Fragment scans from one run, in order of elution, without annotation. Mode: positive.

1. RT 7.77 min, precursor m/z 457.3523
**Vs, >50%** 457.3508
**S, 20-50%** 295.1906, 332.2233, 339.2210
**M, 5-20%** 121.1031, 195.9673, 231.1433, 233.0778, 240.0352, 255.1719, 264.2773, 272.8910, 279.0802, 313.2084, 343.1913, 357.8827, 360.0584, 374.8484, 387.3623, 389.3822, 392.9089, 450.3068

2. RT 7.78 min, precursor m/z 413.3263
**Vs, >50%** 413.3289
**M, 5-20%** 106.9888, 107.0897, 125.0005, 129.0527, 132.0909, 136.9403, 229.1115, 259.1709, 267.1516, 313.2082, 314.8585, 319.1952, 320.2143, 323.2128, 331.2148, 334.8636, 337.2143, 341.2363, 350.8954, 368.8921, 386.1803

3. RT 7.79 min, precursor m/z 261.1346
**Vs, >50%** 218.9365, 236.9484
**S, 20-50%** 97.9888, 143.0030, 161.9588, 162.9329, 174.9045, 183.9869, 200.9207, 201.9579, 212.9152, 219.0926, 235.9488, 238.9480, 245.1187, 250.9737, 254.9699
**M, 5-20%** 222.9449

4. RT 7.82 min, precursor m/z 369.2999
**Vs, >50%** 369.3001
**S, 20-50%** 112.9933, 125.0997, 145.0212, 195.1436, 200.9212, 238.8588, 238.9203, 255.0384, 256.8925, 266.2935, 268.3044, 284.8617, 289.8174, 292.9020, 300.0915, 317.2014, 320.8985, 327.8882, 329.2229, 334.8593
**M, 5-20%** 252.9070

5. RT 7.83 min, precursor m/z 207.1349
**Vs, >50%** 108.9430, 116.9302, 125.9859, 131.0060, 133.0901
**S, 20-50%** 132.9294, 144.0020, 149.1193, 175.1415, 176.9900, 189.1408, 194.9115

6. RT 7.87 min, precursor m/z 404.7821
**Vs, >50%** 200.9579, 235.1271, 295.1919, 307.1764, 331.2161, 337.2086, 370.8940, 382.2909
**S, 20-50%** 104.1039, 184.0764, 214.9178, 242.9238, 313.1982, 315.8771, 321.2080, 324.8680, 325.0222, 332.2161, 339.2137, 339.9214, 344.1912, 350.2545

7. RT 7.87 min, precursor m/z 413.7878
**Vs, >50%** 321.2109, 339.2297, 370.8845
**S, 20-50%** 91.0533, 140.9636, 183.1806, 260.8686, 282.0370, 282.7929, 294.9048, 320.7024, 320.8949, 322.8658, 337.2076, 341.2303, 352.0483, 353.2668, 358.2254, 366.8804, 369.2235, 372.7783, 381.7852

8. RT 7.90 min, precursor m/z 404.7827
**Vs, >50%** 184.0739, 337.2103, 339.2198
**S, 20-50%** 160.0346, 187.1507, 191.0726, 213.9212, 264.2727, 268.0045, 283.2617, 289.6819, 292.9054, 314.2274, 318.9193, 321.2142, 322.2189, 326.2577, 338.2053, 343.2000, 358.9113, 364.8362, 384.2507

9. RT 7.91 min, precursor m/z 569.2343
**Vs, >50%** 569.2326
**M, 5-20%** 181.0829, 257.1053, 306.0891, 322.8730, 338.9718, 340.8798, 350.8880, 355.0383, 355.1320, 390.8681, 414.7759, 428.8343, 437.0186, 474.8659, 478.3461, 478.8250, 492.4073, 495.8269, 514.7632, 525.3379, 534.7675

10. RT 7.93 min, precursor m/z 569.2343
**Vs, >50%** 569.2350
**M, 5-20%** 158.9639, 226.9491, 228.9759, 229.1326, 302.8941, 366.8537, 374.8561, 382.0924, 384.8400, 425.8474, 434.8661, 436.2659, 456.8426, 471.0096, 496.8246, 502.2691, 507.3667, 524.2164, 526.7895, 532.8134, 554.2578

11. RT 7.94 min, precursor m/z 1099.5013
**Vs, >50%** 569.2313, 570.2327
**M, 5-20%** 461.8759, 569.2956, 569.6328, 569.7991, 570.1031, 571.2305, 572.2437, 589.6801, 593.8193, 662.4269, 846.8024, 948.6450, 979.1366, 990.1089, 993.6628, 994.7735, 1009.5096, 1032.4532, 1048.5988
**W, <5%** 570.6022

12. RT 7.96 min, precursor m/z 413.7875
**Vs, >50%** 319.1950, 321.2004, 339.2180, 357.2392
**S, 20-50%** 146.9883, 151.0772, 207.0952, 216.9650, 241.9724, 251.0936, 256.7352, 290.8857, 316.8400, 320.2036, 332.2088, 337.2158, 361.2036, 372.7629, 373.8665, 381.6646, 383.2877, 393.7931

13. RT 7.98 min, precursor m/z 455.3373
**Vs, >50%** 455.3362
**S, 20-50%** 331.2180
**M, 5-20%** 123.0415, 192.0808, 223.9624, 264.9053, 279.9353, 292.9054, 295.1987, 305.2227, 314.2063, 314.8894, 324.8895, 332.8730, 342.2518, 358.8736, 363.4159, 367.1931, 372.0601, 372.8782, 375.8818, 408.2437

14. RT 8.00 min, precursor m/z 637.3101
**Vs, >50%** 581.2475, 582.2496
**S, 20-50%** 525.1827, 526.1808, 637.3030
**M, 5-20%** 155.0834, 226.9562, 266.2838, 291.1539, 293.1370, 294.9008, 337.0247, 360.8141, 365.1974, 393.0871, 394.0852, 411.1078, 469.1294, 489.8183, 521.7496, 538.7744, 583.2551

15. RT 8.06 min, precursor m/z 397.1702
**Vs, >50%** 147.1168, 365.1490
**S, 20-50%** 161.1317, 194.9435, 248.1692, 286.3112, 294.9355, 332.8475, 339.2170, 340.0829, 345.8880, 347.1425, 356.1379, 356.2731
**M, 5-20%** 135.0419, 148.1221, 262.9276, 292.9088, 301.8904, 306.9044, 378.2546, 379.7618

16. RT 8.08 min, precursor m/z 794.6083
**Vs, >50%** 184.0743
**S, 20-50%** 794.5975
**M, 5-20%** 185.0764, 186.0850, 260.0431, 268.2653, 341.2915, 522.8457, 549.2604, 587.5338, 590.5599, 605.5458, 606.5515, 607.5684, 633.7671, 662.1862, 664.5697, 705.7560, 733.5121, 735.5420, 738.5737, 792.5858

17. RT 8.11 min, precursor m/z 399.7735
**Vs, >50%** 156.1445, 319.2001, 331.2158, 339.2223
**S, 20-50%** 109.0656, 122.1105, 123.0447, 140.9589, 151.1335, 283.2650, 289.2180, 295.1910, 313.2056, 313.2862, 331.8969, 333.2798, 340.2077, 341.2363, 350.9200, 370.8863, 373.2511, 376.8780

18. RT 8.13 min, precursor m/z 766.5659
**Vs, >50%** 184.0746
**S, 20-50%** 164.0094, 707.4913, 766.5576
**M, 5-20%** 103.0709, 185.0723, 186.0846, 226.9507, 231.1433, 317.2120, 339.2788, 341.3022, 366.1565, 515.9334, 522.5983, 563.5549, 579.5604, 587.7774, 602.3026, 625.5237, 627.5387, 748.6160

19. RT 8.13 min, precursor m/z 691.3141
**Vs, >50%** 184.0776
**S, 20-50%** 135.0002, 158.9664, 193.9804, 226.9507, 289.1639, 326.9231, 376.0207, 460.8029, 479.8577, 490.8451, 499.1117, 508.8426, 549.7923, 563.7203, 566.4595, 570.8352, 572.8959, 577.5355, 655.0408, 659.3111, 683.5114

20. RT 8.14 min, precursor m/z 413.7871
**Vs, >50%** 319.1910, 321.2078, 337.2095, 388.9032
**S, 20-50%** 146.0151, 263.1106, 300.8938, 301.1437, 323.2343, 328.8871, 331.2156, 334.8912, 338.8765, 339.2188, 341.2437, 345.1925, 359.2492, 365.1404, 369.2209, 371.2620, 380.9962, 403.4925

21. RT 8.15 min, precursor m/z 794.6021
**Vs, >50%** 184.0748
**S, 20-50%** 606.5554, 733.5253, 792.5970
**M, 5-20%** 104.1059, 146.9802, 185.0743, 226.9447, 478.3273, 497.8320, 542.4671, 605.5916, 608.5805, 620.8074, 643.1658, 650.2717, 653.5537, 685.8235, 701.7698, 715.8480, 729.3562, 734.5178

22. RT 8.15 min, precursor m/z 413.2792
**Vs, >50%** 155.1157, 319.1930, 322.2175, 338.2052, 339.2305, 344.1995, 370.8901, 371.7684, 411.3149
**S, 20-50%** 123.0434, 304.2186, 314.2063, 320.1894, 321.2191, 323.2200, 333.2507, 333.9050, 337.2066, 342.2407, 343.1985, 372.2444, 388.2794

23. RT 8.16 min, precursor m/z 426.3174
**Vs, >50%** 137.1290, 220.9318, 233.1082, 288.9271, 339.2292, 342.8468, 343.1926, 350.8656, 417.3211
**S, 20-50%** 123.0381, 181.0856, 184.0760, 260.9168, 267.1679, 310.9235, 331.2084, 332.2088, 339.8224, 344.1912, 345.2110, 362.8660, 396.8677

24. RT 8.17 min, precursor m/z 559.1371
**Vs, >50%** 559.1355
**S, 20-50%** 241.9229, 343.1433, 352.8629, 392.9760, 424.8492, 436.2742, 461.2217, 541.4617
**M, 5-20%** 95.0890, 158.9588, 312.8847, 323.8751, 330.8933, 339.2137, 429.2979, 453.1959, 465.3211, 501.3552, 511.1707, 520.4003, 537.6709

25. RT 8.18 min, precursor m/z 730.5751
**Vs, >50%** 184.0760, 339.2899
**S, 20-50%** 340.2932, 589.5518
**M, 5-20%** 121.1031, 158.9664, 250.1767, 266.1734, 309.3043, 322.8694, 357.2430, 390.1877, 392.3033, 402.8371, 404.8409, 466.3391, 495.8402, 528.8608, 536.7944, 611.2543, 675.7186, 727.4279

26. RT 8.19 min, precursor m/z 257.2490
**Vs, >50%** 89.0627, 158.9312, 236.9487, 245.1165
**S, 20-50%** 103.0749, 116.9324, 118.9294, 134.9430, 152.9544, 176.9424, 177.1675, 194.9101, 198.9161, 242.0406, 243.1317, 252.9566, 254.9526

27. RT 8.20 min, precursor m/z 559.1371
**Vs, >50%** 301.2136, 559.1290
**S, 20-50%** 412.7841
**M, 5-20%** 263.1655, 284.9154, 314.2169, 321.2208, 325.2017, 337.2043, 339.2203, 345.1962, 371.2352, 389.2369, 414.8407, 478.3433, 481.1621, 499.1962, 505.3604, 549.4843, 557.1196, 557.2606, 557.4015

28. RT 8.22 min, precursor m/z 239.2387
**Vs, >50%** 116.9314, 134.9428, 149.0148, 171.9586, 201.0877, 225.1433
**S, 20-50%** 97.9908, 122.0951, 138.9904, 152.9519, 163.0015, 177.0589, 198.1129, 234.8556
**M, 5-20%** 114.9181

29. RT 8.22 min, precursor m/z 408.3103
**Vs, >50%** 136.0752, 136.9369, 163.0183, 170.0509, 178.1171, 184.0742, 265.2650, 269.0938, 284.8818, 294.9868, 295.1932, 297.1922, 313.2037, 325.1981, 331.2167, 344.2015, 361.2077, 374.2668, 406.3198
**S, 20-50%** 121.1031, 124.9996, 264.2765

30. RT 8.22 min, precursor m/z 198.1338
**Vs, >50%** 128.0665, 154.9595, 156.9618, 170.0821, 174.9697, 176.9807
**S, 20-50%** 97.9928, 114.0918, 116.9302, 132.9064, 137.1337, 137.9623, 138.9459, 140.9589, 158.9703, 170.9605, 175.9748, 179.9679, 195.0630
**M, 5-20%** 182.1665

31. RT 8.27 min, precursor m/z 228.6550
**Vs, >50%** 131.0036
**S, 20-50%** 103.9557, 109.0989, 110.1011, 111.0449, 112.9888, 115.0248, 116.9689, 116.9840, 133.1061, 149.0124, 153.0036, 158.9588, 169.1930, 177.1251, 181.9490, 183.0917, 207.9266, 211.0983, 213.1505, 227.1546
**M, 5-20%** 149.1071

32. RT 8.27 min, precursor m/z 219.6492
**Vs, >50%** 112.9951, 131.0023, 149.0141
**S, 20-50%** 95.0831, 98.9775, 100.9902, 101.9927, 112.1171, 114.9907, 156.0540, 167.0235, 180.9518, 200.1040, 213.9124
**M, 5-20%** 109.0947, 114.0004, 133.0372, 140.8927, 152.9519, 161.1039, 169.0480, 182.9921

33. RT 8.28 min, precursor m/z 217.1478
**Vs, >50%** 112.9944, 131.0030
**S, 20-50%** 98.9724, 112.0307, 155.9173, 174.9835, 201.0087
**M, 5-20%** 149.0153, 156.9478

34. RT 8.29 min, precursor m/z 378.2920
**Vs, >50%** 112.0287
**S, 20-50%** 223.0509, 245.1602, 359.2483
**M, 5-20%** 95.0857, 109.0968, 114.0217, 121.0320, 124.1155, 131.0023, 132.8835, 133.0992, 217.1429, 222.9746, 224.0581, 247.1482, 267.2738, 294.9162, 323.2314, 331.2156, 341.2372, 378.2964

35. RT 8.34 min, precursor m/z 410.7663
**Vs, >50%** 343.1961
**S, 20-50%** 344.2049
**M, 5-20%** 140.9589, 150.0916, 206.1397, 224.0577, 245.1592, 248.9442, 278.1733, 283.1377, 307.8639, 313.2087, 316.8470, 319.1980, 327.9386, 332.2172, 339.2217, 340.2261, 344.4137, 347.1958, 356.8405, 408.3322

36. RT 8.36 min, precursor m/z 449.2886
**Vs, >50%** 381.2977
**S, 20-50%** 137.0182, 186.9248, 203.0709, 261.1451, 279.1534, 305.1531, 326.2792, 328.2343, 329.2626, 341.2345, 345.2318, 349.0897, 359.2432, 377.0557, 383.2980, 406.2717
**M, 5-20%** 273.1475, 327.2268, 329.2292, 364.2358, 369.7680

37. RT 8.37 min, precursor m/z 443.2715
**Vs, >50%** 323.2288, 341.2385, 359.2502
**S, 20-50%** 360.2551
**M, 5-20%** 112.9909, 131.0013, 137.0200, 149.0100, 177.0068, 187.0963, 253.9684, 265.1443, 285.1842, 289.2011, 324.2315, 342.2382, 349.7407, 369.2553, 373.2587, 377.2535, 382.2624, 401.2728

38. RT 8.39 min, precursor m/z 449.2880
**Vs, >50%** 184.9357, 328.2270, 329.2487, 360.2510, 381.3033, 447.3194
**S, 20-50%** 90.9822, 123.0403, 165.0891, 264.8762, 278.8907, 323.2271, 324.2298, 327.2182, 340.2408, 359.2432, 363.2427, 373.2472, 382.3105, 383.3119, 418.1631, 431.2588

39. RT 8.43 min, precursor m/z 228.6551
**Vs, >50%** 131.0026
**S, 20-50%** 100.9902, 115.0270, 133.0005, 153.1267, 185.1089
**M, 5-20%** 149.1898, 167.0203, 191.0286, 227.1336

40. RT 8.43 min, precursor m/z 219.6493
**Vs, >50%** 131.0027
**S, 20-50%** 95.0831, 98.9716, 100.9922, 112.9928, 116.0302, 149.0136, 167.0260
**M, 5-20%** 97.9868, 102.8649, 115.9788, 116.9302, 119.0010, 123.1176, 132.0108, 134.9927, 160.1076, 168.9627, 172.0212, 184.9654, 216.9005, 217.8601

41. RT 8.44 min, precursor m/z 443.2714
**Vs, >50%** 323.2290, 341.2378, 359.2488
**S, 20-50%** 324.2356, 342.2418, 343.2419
**M, 5-20%** 112.9919, 118.9250, 131.0029, 137.0185, 162.9634, 177.0062, 241.8981, 252.1069, 255.1242, 280.0918, 286.9143, 344.1838, 344.8524, 360.2524, 377.2596, 415.2624

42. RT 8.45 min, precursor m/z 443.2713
**Vs, >50%** 323.2288, 341.2383, 359.2487
**S, 20-50%** 324.2342, 377.2624
**M, 5-20%** 104.1100, 131.0112, 177.0112, 178.0294, 179.0133, 325.2232, 329.8118, 333.2470, 335.2009, 342.2351, 343.1950, 344.8487, 360.2507, 361.2567, 365.2012, 379.2617, 416.3500

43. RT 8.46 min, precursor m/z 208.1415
**Vs, >50%** 125.9828, 131.0043, 148.1149, 151.1482
**S, 20-50%** 111.1120, 112.9867, 133.0074, 149.0075
**M, 5-20%** 143.9948

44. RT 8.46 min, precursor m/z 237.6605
**Vs, >50%** 149.0129
**S, 20-50%** 111.1141, 131.0021, 134.9401, 147.1162
**M, 5-20%** 100.9902, 109.1010, 112.9916, 149.1631, 153.1095, 167.0203, 184.1408, 190.1494, 193.1470, 201.9494, 212.9384, 222.1878
**W, <5%** 230.0885

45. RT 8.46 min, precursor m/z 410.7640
**Vs, >50%** 343.1969
**S, 20-50%** 344.2001
**M, 5-20%** 108.0909, 212.1811, 240.1031, 240.2419, 277.2645, 279.1500, 292.9020, 307.1868, 314.2027, 317.2014, 324.2549, 331.2084, 332.2160, 336.7841, 337.2090, 345.1983, 349.2272, 362.2137, 362.8470, 364.2282

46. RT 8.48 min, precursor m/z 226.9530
**Vs, >50%** 131.0043
**S, 20-50%** 99.9449, 116.9668, 141.9625, 160.9650, 168.0831, 183.0998, 185.1035, 210.1307
**M, 5-20%** 101.9485

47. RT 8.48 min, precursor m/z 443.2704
**Vs, >50%** 341.2392, 359.2492
**S, 20-50%** 147.1210, 162.9512, 177.0139, 323.2261, 337.2065, 342.2388, 360.2544
**M, 5-20%** 107.0094, 197.9869, 261.1483, 309.2343, 313.1911, 324.2265, 343.2023, 345.0631, 359.3111, 377.2683, 382.3142, 419.2505, 441.3327

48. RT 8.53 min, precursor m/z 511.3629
**Vs, >50%** 511.3660
**S, 20-50%** 288.9236, 471.2126
**M, 5-20%** 118.9294, 158.9614, 198.9963, 209.0790, 220.9317, 226.9596, 251.1188, 300.8954, 327.2290, 330.9404, 382.8514, 404.7888, 409.2536, 422.7950, 422.8524, 423.9867, 464.3728, 465.2524, 494.3833

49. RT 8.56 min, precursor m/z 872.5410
**Vs, >50%** 745.4857, 804.5553, 805.5590
**S, 20-50%** 120.0846, 184.0733, 397.3793, 589.7429, 602.8574, 673.7541, 687.8159, 706.2954, 741.5484, 744.5213, 746.5101, 749.5093, 764.5182, 777.3436, 781.7444, 783.5818, 787.6987, 802.5363, 804.5778

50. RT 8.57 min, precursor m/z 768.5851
**Vs, >50%** 184.0741
**S, 20-50%** 164.0090, 226.9550, 708.5024, 709.5171, 768.5859
**M, 5-20%** 104.1120, 146.9859, 158.9645, 185.1333, 337.3103, 467.2464, 563.5219, 579.5412, 585.5263, 605.5630, 624.7261, 625.5366, 627.5427, 707.5091, 766.5576, 766.6033

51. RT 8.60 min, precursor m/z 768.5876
**Vs, >50%** 184.0758
**S, 20-50%** 709.5184, 766.5846, 768.5909
**M, 5-20%** 109.0989, 123.1154, 164.0080, 171.1245, 185.0791, 187.1507, 226.9520, 270.9776, 542.7963, 561.5204, 604.5367, 625.5095, 627.5358, 700.5209, 707.4963, 708.4988, 725.5022, 745.1405

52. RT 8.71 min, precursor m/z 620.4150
**Vs, >50%** 211.1012, 234.1151, 257.2585, 270.9875, 281.1320, 298.9102, 308.9054, 339.1477, 358.2781, 379.9286, 407.2189, 419.9231, 430.9323, 435.3186, 462.8644, 475.8422, 502.2334, 526.7803, 617.3313, 618.4622, 618.5438, 620.4115

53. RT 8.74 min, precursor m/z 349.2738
**Vs, >50%** 125.0027, 184.0748, 264.2699
**S, 20-50%** 320.9056
**M, 5-20%** 98.9862, 123.1154, 232.0611, 256.2667, 334.2142

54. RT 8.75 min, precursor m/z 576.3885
**Vs, >50%** 576.3898
**M, 5-20%** 144.0832, 200.9551, 220.9347, 226.9507, 254.9494, 271.1120, 281.1754, 343.1987, 346.8696, 392.8695, 398.8367, 406.2837, 424.8888, 456.7491, 465.2696, 504.3408, 529.3231, 533.2462, 573.4916, 574.4323, 574.5358

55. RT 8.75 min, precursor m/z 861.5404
**Vs, >50%** 725.5657
**S, 20-50%** 726.5746
**M, 5-20%** 105.1135, 184.0787, 283.0172, 296.9006, 301.2096, 387.2135, 389.2644, 460.8585, 542.4949, 644.4283, 666.4969, 683.8236, 719.6602, 726.0974, 727.5950, 754.1860, 775.5469, 789.5374, 822.7502, 857.7047

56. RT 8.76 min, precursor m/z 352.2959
**Vs, >50%** 184.0748, 264.2712
**S, 20-50%** 124.9988, 265.2734
**M, 5-20%** 100.0643, 101.0442, 109.1030, 113.0779, 149.1315, 166.0674, 179.1039, 185.0756, 186.0823, 221.1122, 240.9241, 250.1295, 256.2621, 264.3096, 283.0909, 295.2706, 346.1953, 350.1902

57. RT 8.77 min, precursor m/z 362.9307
**Vs, >50%** 158.9668, 230.0657, 345.1666, 361.3208
**S, 20-50%** 159.0869, 181.0562, 226.9521, 242.0622, 250.1609, 275.1642, 300.8850, 333.2725, 361.1506, 361.2263, 361.3738
**M, 5-20%** 323.3452, 358.1237

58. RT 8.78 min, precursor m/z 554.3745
**Vs, >50%** 554.3815
**S, 20-50%** 166.0905, 174.9545, 367.1778, 478.3374
**M, 5-20%** 184.0814, 279.0869, 282.1774, 285.0330, 304.9689, 363.2148, 381.2953, 387.2018, 416.8984, 422.9096, 437.3182, 473.2626, 492.3984, 504.8236, 511.2563, 549.7036, 552.3592

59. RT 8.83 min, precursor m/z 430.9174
**Vs, >50%** 158.9644
**S, 20-50%** 163.0117, 255.1051, 286.8840, 319.2108, 338.1991, 343.2023, 357.2693, 369.2056
**M, 5-20%** 323.8643, 336.9193

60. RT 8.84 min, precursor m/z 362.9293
**Vs, >50%** 158.9668, 226.9503
**S, 20-50%** 150.1296, 153.1267, 226.9542, 232.0550, 282.8732, 300.8818, 323.2343
**M, 5-20%** 291.2422, 337.8990, 344.2724

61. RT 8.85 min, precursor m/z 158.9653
**Vs, >50%** 145.0769, 146.0852
**S, 20-50%** 91.0533, 128.0485

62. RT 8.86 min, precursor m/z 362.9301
**Vs, >50%** 222.1848, 230.0628, 277.1055, 281.2054, 300.8840, 300.9289, 307.2147, 323.2314, 341.2338, 359.2383
**S, 20-50%** 247.2421, 289.8377, 344.1099, 359.2733

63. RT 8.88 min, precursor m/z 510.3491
**Vs, >50%** 371.2612, 510.3505
**S, 20-50%** 197.0834, 239.9612, 240.9179, 288.9304, 329.2482, 332.8839, 341.2290, 344.8820, 362.2483, 363.2907, 367.1702, 372.1483, 453.2383, 485.1298, 507.3308, 508.5508, 508.8022
**M, 5-20%** 165.1684, 222.8974, 481.8084

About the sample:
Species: Homo sapiens
Acquired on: maXis
Preparation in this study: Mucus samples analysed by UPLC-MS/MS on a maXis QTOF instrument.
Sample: material: lung mucus (sputum)
Dataset: CF sinusitis samples
Accession: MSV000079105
